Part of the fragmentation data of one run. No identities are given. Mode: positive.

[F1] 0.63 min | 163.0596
120.079 ... 53, 105.042 ... 6, 103.053 ... 100, 102.046 ... 5, 94.998 ... 3, 93.068 ... 10, 91.053 ... 17, 79.052 ... 9, 77.037 ... 34

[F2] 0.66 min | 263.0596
237.026 ... 14, 219.016 ... 100, 201.006 ... 15, 185.040 ... 31, 173.011 ... 77, 144.958 ... 25, 143.998 ... 13, 128.985 ... 50, 102.114 ... 11, 100.989 ... 18

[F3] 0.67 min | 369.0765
248.028 ... 5, 219.017 ... 4, 210.079 ... 8, 207.023 ... 62, 205.027 ... 17, 179.028 ... 10, 135.002 ... 100, 133.008 ... 6, 128.983 ... 9, 110.071 ... 4

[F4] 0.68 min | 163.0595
128.985 ... 6, 120.080 ... 39, 106.063 ... 3, 103.053 ... 100, 93.069 ... 5, 91.055 ... 9, 77.037 ... 23

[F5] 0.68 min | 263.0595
237.024 ... 11, 219.016 ... 100, 201.005 ... 9, 191.023 ... 14, 185.040 ... 28, 173.012 ... 63, 146.995 ... 9, 144.955 ... 9, 128.984 ... 29, 100.989 ... 13

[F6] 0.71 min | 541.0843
307.010 ... 11, 238.983 ... 3, 234.989 ... 100, 233.981 ... 7, 232.993 ... 7, 205.987 ... 4, 188.984 ... 37, 186.989 ... 3, 162.966 ... 3, 160.990 ... 6

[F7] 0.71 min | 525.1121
363.060 ... 8, 291.039 ... 59, 273.027 ... 19, 263.047 ... 13, 219.017 ... 100, 207.023 ... 34, 201.006 ... 18, 173.012 ... 24, 135.002 ... 14, 128.985 ... 9

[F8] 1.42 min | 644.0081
644.006 ... 100, 527.326 ... 9, 521.581 ... 8, 506.707 ... 8, 439.155 ... 8, 395.974 ... 7, 335.164 ... 8, 321.212 ... 14, 254.039 ... 13, 110.067 ... 7

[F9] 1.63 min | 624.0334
624.033 ... 3, 622.029 ... 100, 558.016 ... 3, 540.005 ... 10, 477.990 ... 3, 475.992 ... 3, 455.987 ... 2, 393.969 ... 3

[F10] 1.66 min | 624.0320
624.030 ... 3, 622.029 ... 100, 558.014 ... 3, 540.004 ... 11, 477.987 ... 4, 475.994 ... 3, 455.987 ... 2, 393.970 ... 2

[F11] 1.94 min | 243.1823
243.183 ... 6, 184.169 ... 3, 143.000 ... 4, 128.106 ... 13, 123.116 ... 36, 115.979 ... 4, 102.090 ... 100, 95.085 ... 3, 84.079 ... 15, 81.069 ... 15

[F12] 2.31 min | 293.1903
293.190 ... 5, 228.121 ... 7, 202.107 ... 100, 193.138 ... 45, 145.048 ... 30, 128.104 ... 11, 123.115 ... 35, 102.090 ... 55, 84.079 ... 8, 81.069 ... 12

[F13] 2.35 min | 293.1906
228.120 ... 13, 203.109 ... 13, 202.108 ... 100, 193.137 ... 58, 145.049 ... 29, 130.047 ... 17, 128.106 ... 21, 123.115 ... 31, 102.091 ... 57, 84.078 ... 16

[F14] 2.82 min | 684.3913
455.282 ... 17, 361.086 ... 11, 356.218 ... 51, 329.184 ... 13, 244.139 ... 20, 243.134 ... 100, 230.113 ... 87, 215.138 ... 34, 133.059 ... 18, 86.094 ... 13

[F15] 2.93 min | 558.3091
558.307 ... 56, 552.301 ... 11, 528.292 ... 16, 495.604 ... 49, 287.179 ... 13, 286.176 ... 33, 201.123 ... 53, 173.127 ... 100, 169.130 ... 10, 70.062 ... 12

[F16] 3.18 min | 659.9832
344.180 ... 100, 298.157 ... 12, 229.115 ... 17, 227.102 ... 34, 217.131 ... 15, 199.106 ... 16, 169.096 ... 33, 141.102 ... 23, 120.078 ... 20, 70.065 ... 13

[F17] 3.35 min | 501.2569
408.188 ... 5, 366.219 ... 6, 337.224 ... 14, 269.157 ... 5, 261.127 ... 5, 230.112 ... 100, 213.087 ... 16, 133.060 ... 7, 120.078 ... 4, 70.063 ... 10

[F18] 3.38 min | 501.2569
476.260 ... 6, 337.226 ... 10, 261.122 ... 12, 245.121 ... 6, 244.130 ... 8, 230.112 ... 100, 217.132 ... 11, 213.088 ... 26, 136.073 ... 7, 70.063 ... 21

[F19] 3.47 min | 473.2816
473.285 ... 54, 438.244 ... 6, 355.226 ... 8, 322.210 ... 8, 247.142 ... 7, 184.168 ... 11, 128.106 ... 9, 123.116 ... 32, 102.090 ... 100, 81.069 ... 10

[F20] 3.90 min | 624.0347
622.029 ... 100, 558.015 ... 3, 540.007 ... 10, 477.989 ... 4, 475.993 ... 4, 455.988 ... 3, 393.970 ... 2

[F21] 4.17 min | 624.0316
624.032 ... 3, 622.029 ... 100, 558.018 ... 5, 540.005 ... 11, 477.989 ... 4, 455.987 ... 3, 393.970 ... 2

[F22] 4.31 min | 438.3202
438.319 ... 56, 338.230 ... 100, 321.207 ... 16, 319.192 ... 16, 298.200 ... 38, 295.192 ... 8, 267.105 ... 5, 261.144 ... 5, 239.172 ... 5, 187.150 ... 5

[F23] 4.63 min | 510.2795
510.278 ... 100, 478.004 ... 9, 351.245 ... 13, 322.994 ... 7, 279.240 ... 7, 198.088 ... 7, 163.118 ... 8, 133.058 ... 7, 117.999 ... 7, 70.062 ... 14

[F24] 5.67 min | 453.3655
417.354 ... 14, 342.245 ... 8, 293.075 ... 8, 280.295 ... 8, 227.213 ... 40, 216.133 ... 9, 210.185 ... 100, 196.170 ... 12, 156.142 ... 9, 128.104 ... 9

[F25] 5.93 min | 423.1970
423.197 ... 100, 343.189 ... 7, 321.220 ... 10, 295.197 ... 9, 278.934 ... 7, 240.230 ... 10, 184.074 ... 11, 133.049 ... 7, 121.073 ... 7, 107.087 ... 6

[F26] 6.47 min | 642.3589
588.326 ... 8, 558.320 ... 25, 540.308 ... 24, 339.289 ... 100, 220.039 ... 14, 206.103 ... 10, 188.091 ... 18, 152.071 ... 17, 140.068 ... 9, 122.058 ... 14

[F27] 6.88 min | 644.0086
644.003 ... 15, 560.336 ... 22, 542.325 ... 9, 463.217 ... 11, 342.309 ... 8, 341.305 ... 100, 206.099 ... 7, 188.089 ... 22, 152.070 ... 13, 140.071 ... 9

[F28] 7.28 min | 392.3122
392.311 ... 100, 314.141 ... 7, 310.244 ... 7, 236.155 ... 12, 225.040 ... 16, 223.066 ... 10, 207.031 ... 23, 184.072 ... 43, 149.023 ... 11, 67.053 ... 15

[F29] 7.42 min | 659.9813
657.389 ... 9, 555.120 ... 9, 519.358 ... 8, 487.274 ... 8, 466.238 ... 12, 371.162 ... 8, 341.310 ... 13, 184.072 ... 100, 135.116 ... 9, 115.049 ... 8

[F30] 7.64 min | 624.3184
624.318 ... 7, 622.029 ... 100, 558.017 ... 3, 540.005 ... 13, 477.986 ... 5, 443.251 ... 8, 393.971 ... 4, 341.304 ... 11, 283.017 ... 12, 265.008 ... 5

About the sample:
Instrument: impact
Run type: medium control
Time: 72 h
Medium: SCFM1 with 0.5% porcine gastric mucin
Data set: Porcine Gastric Mucin Impacts Pseudomonas aeruginosa Chemotype
